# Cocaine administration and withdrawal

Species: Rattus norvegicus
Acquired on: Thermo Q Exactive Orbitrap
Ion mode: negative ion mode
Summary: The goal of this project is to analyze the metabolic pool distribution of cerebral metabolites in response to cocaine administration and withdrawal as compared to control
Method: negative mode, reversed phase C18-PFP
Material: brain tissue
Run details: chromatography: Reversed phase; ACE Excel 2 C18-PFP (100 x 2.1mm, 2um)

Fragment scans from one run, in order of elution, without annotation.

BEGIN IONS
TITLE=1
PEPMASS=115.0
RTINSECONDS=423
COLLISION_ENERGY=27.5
70.7 2
96.9 3
98.9 1
115.0 100
END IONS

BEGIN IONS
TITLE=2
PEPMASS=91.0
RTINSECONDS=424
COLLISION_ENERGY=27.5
59.0 5
70.9 9
89.0 3
91.0 100
END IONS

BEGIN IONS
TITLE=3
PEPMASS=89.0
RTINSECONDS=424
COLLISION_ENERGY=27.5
87.8 6
88.9 100
END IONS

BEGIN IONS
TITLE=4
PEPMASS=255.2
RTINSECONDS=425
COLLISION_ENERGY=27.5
136.5 3
198.9 5
210.4 5
211.1 15
227.3 4
235.9 9
236.9 100
238.1 19
245.0 5
245.9 27
254.9 41
255.5 4
END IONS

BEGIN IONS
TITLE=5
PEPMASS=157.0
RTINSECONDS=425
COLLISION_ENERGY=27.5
85.1 1
101.0 1
113.1 9
127.1 1
138.2 1
139.1 3
157.1 100
END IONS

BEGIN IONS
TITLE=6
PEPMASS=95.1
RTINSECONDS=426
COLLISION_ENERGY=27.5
93.9 5
94.9 100
END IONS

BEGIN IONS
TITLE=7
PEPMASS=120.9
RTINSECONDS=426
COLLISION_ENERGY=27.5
77.0 2
101.1 1
121.0 100
END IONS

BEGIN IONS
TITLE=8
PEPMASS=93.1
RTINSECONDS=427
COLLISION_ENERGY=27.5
92.9 100
END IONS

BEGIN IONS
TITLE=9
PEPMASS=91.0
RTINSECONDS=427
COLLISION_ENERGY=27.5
59.0 7
71.0 9
89.0 4
91.0 100
END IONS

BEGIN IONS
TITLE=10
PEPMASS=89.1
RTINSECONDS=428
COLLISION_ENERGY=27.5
87.9 9
88.9 100
END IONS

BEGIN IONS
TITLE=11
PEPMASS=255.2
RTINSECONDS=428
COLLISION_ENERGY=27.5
198.1 6
210.3 7
211.2 16
231.8 4
233.1 3
235.8 16
236.9 100
244.8 15
245.7 20
246.8 17
247.4 6
248.9 4
255.2 45
END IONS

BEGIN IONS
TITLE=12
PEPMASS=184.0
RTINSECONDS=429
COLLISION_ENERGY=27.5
56.8 3
83.1 3
87.0 5
89.0 66
92.9 3
96.7 7
100.9 13
109.0 20
111.0 5
112.8 3
114.1 4
118.9 4
123.1 8
126.2 3
139.0 100
140.0 29
141.2 15
153.1 9
155.3 4
165.0 19
165.9 23
184.0 7
END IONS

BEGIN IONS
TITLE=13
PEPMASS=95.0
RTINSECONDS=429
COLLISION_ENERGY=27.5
76.9 1
95.0 100
END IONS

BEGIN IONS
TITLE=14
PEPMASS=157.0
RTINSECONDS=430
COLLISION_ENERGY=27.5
101.0 1
111.1 2
113.1 11
114.2 2
115.0 2
124.9 1
127.1 1
129.1 1
138.0 2
139.0 9
157.2 100
END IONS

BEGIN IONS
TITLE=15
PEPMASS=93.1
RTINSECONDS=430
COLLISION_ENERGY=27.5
93.0 100
END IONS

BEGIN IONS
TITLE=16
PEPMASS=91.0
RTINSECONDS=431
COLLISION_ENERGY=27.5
59.0 5
70.9 8
88.9 5
91.0 100
END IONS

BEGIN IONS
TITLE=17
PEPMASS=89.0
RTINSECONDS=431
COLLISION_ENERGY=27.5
88.0 7
88.9 100
END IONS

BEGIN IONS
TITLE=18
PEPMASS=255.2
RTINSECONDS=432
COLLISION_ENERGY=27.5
211.0 6
232.0 4
235.8 7
236.9 100
237.9 15
245.0 11
246.1 22
247.0 5
255.1 49
END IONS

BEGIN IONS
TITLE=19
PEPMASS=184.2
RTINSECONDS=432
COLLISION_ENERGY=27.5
57.1 8
89.0 74
93.0 6
96.9 19
100.9 6
108.7 8
113.0 6
118.8 5
121.0 20
124.9 5
133.9 9
138.1 9
139.0 100
140.7 39
150.2 6
150.9 7
153.1 26
164.9 48
166.0 22
167.0 37
168.2 5
173.9 10
END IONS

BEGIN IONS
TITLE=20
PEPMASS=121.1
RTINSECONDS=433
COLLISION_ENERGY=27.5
77.0 5
93.1 1
100.9 1
121.0 100
END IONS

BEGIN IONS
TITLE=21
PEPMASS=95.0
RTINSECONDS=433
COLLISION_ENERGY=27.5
94.1 15
95.0 100
END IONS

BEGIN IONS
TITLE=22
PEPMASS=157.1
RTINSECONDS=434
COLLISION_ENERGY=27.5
70.7 1
85.1 1
96.1 1
111.1 1
112.3 2
113.1 4
113.9 1
116.9 1
129.0 1
137.9 3
139.0 6
157.0 100
END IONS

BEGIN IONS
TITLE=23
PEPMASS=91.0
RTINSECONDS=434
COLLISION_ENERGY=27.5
59.0 4
71.0 5
89.0 5
90.9 100
END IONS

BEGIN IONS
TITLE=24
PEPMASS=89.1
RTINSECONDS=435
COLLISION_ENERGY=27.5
71.0 1
89.0 100
END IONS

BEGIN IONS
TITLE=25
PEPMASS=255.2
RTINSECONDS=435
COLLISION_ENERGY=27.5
195.0 6
211.0 9
227.1 6
232.5 7
233.9 3
236.0 17
236.9 100
237.9 8
241.9 5
245.3 8
246.1 28
247.0 22
253.2 4
255.2 47
END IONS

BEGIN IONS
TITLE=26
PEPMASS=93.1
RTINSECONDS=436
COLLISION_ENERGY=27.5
73.1 1
92.8 100
END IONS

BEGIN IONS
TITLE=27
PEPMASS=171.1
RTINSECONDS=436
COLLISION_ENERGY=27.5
59.0 1
73.0 1
81.1 1
111.0 3
126.0 3
127.1 31
128.1 3
141.0 3
142.0 1
143.0 2
151.8 6
153.0 16
154.2 4
171.1 100
END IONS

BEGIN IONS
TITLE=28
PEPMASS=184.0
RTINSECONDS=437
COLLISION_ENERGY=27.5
57.1 26
68.9 15
89.0 61
101.0 13
109.2 3
125.0 9
139.0 100
140.1 11
153.0 8
164.9 64
166.0 9
168.1 3
174.9 7
END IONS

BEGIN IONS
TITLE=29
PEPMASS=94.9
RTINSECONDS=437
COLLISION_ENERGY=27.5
94.0 8
94.9 100
END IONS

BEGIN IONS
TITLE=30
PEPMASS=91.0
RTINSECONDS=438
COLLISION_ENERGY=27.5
58.9 6
70.9 9
88.9 5
91.0 100
END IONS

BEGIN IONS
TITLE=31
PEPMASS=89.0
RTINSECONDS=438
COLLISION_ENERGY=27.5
88.0 6
89.0 100
END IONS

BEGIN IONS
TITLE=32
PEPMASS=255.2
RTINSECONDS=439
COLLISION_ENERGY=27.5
123.0 3
183.1 4
210.8 5
232.8 8
234.4 8
236.0 28
237.0 100
237.9 11
245.1 14
246.1 13
255.2 54
END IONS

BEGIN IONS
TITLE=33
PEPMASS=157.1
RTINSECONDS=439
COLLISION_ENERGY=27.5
71.0 1
85.0 1
86.1 1
98.6 3
100.9 1
111.1 1
112.9 6
114.0 1
116.9 3
127.3 2
128.1 1
138.1 1
139.2 3
157.1 100
END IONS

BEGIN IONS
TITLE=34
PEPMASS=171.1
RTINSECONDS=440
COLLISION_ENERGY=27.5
74.6 2
75.8 1
79.0 1
87.1 2
100.8 1
106.1 1
109.1 2
112.8 3
125.1 2
127.0 28
138.9 2
143.1 3
152.0 4
153.0 15
154.1 3
156.1 1
171.0 100
END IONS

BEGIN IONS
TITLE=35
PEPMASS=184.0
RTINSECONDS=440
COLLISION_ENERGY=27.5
57.1 6
69.0 22
73.1 5
89.0 79
93.3 5
95.1 7
101.1 30
112.9 7
121.1 17
125.0 4
139.0 100
139.9 10
140.9 12
141.9 5
143.0 6
152.2 7
154.0 8
155.1 12
165.1 90
165.9 9
167.1 11
168.1 12
END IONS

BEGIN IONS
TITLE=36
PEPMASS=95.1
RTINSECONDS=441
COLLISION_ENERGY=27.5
94.0 8
95.0 100
END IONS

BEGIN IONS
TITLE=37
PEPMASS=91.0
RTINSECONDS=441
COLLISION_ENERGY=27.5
59.0 6
70.9 6
88.9 6
90.9 100
END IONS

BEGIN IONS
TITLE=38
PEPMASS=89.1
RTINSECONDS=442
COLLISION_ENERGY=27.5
88.0 9
88.9 100
END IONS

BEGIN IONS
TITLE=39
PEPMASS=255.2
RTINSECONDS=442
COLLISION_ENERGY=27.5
97.1 5
151.1 4
187.2 5
197.1 6
211.0 29
211.6 4
226.4 4
231.9 20
232.8 7
233.9 10
236.0 14
236.9 100
238.1 23
242.8 7
245.1 6
246.0 57
246.8 22
255.3 82
END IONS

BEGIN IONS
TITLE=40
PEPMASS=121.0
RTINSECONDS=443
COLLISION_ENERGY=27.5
77.0 6
93.1 1
121.0 100
END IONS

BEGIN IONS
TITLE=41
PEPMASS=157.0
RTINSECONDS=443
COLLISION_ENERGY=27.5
97.0 1
101.0 1
111.1 3
113.0 7
125.1 1
138.0 1
139.0 7
157.0 100
END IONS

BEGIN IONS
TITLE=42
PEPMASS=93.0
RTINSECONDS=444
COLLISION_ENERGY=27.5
92.9 100
END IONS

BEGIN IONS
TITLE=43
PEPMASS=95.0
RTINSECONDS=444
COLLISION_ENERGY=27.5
76.9 1
95.0 100
END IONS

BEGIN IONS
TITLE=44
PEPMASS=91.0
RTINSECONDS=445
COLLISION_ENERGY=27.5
59.0 5
71.0 7
89.0 4
91.1 100
END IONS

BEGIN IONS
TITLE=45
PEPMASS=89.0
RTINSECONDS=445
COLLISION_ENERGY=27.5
59.0 1
88.9 100
END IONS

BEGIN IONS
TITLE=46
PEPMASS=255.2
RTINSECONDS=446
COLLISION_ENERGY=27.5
182.2 5
195.0 5
211.1 13
212.0 8
235.8 26
236.9 100
237.8 11
240.0 6
255.2 43
END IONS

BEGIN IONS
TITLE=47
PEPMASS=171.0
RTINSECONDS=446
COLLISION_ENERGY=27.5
98.9 1
110.9 1
115.1 1
125.1 4
126.0 8
127.1 25
143.0 1
146.7 2
151.8 4
153.1 16
153.9 1
171.1 100
END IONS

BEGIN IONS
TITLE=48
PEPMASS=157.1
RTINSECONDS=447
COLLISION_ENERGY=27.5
71.2 1
87.1 2
99.0 2
101.0 1
111.1 2
112.9 7
126.0 1
137.8 2
139.0 5
157.1 100
END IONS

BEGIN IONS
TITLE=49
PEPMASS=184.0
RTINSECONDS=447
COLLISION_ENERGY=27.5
89.0 28
96.0 9
96.9 5
101.0 16
102.2 7
109.1 4
110.9 5
116.1 5
121.1 4
138.0 15
139.0 100
139.9 21
140.9 35
143.1 7
150.8 4
153.0 10
155.3 6
157.1 26
165.0 55
167.2 14
169.2 6
184.1 3
END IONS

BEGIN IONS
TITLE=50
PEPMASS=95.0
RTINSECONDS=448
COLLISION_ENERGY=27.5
94.0 10
94.9 100
END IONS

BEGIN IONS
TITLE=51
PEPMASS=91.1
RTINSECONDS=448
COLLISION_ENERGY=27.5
58.9 4
70.9 8
89.0 4
91.0 100
END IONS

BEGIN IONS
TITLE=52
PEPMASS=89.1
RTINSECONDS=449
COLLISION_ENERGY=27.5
71.0 1
89.0 100
END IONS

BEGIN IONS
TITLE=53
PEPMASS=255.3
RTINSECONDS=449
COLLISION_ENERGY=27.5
182.1 4
211.1 19
236.0 16
236.9 100
238.1 4
246.0 11
247.0 8
255.3 43
END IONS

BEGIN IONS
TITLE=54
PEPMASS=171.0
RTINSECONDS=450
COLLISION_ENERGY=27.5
102.2 1
109.1 1
115.9 2
124.9 2
125.8 4
127.1 29
135.0 2
137.9 1
152.1 2
153.0 22
154.0 2
171.1 100
END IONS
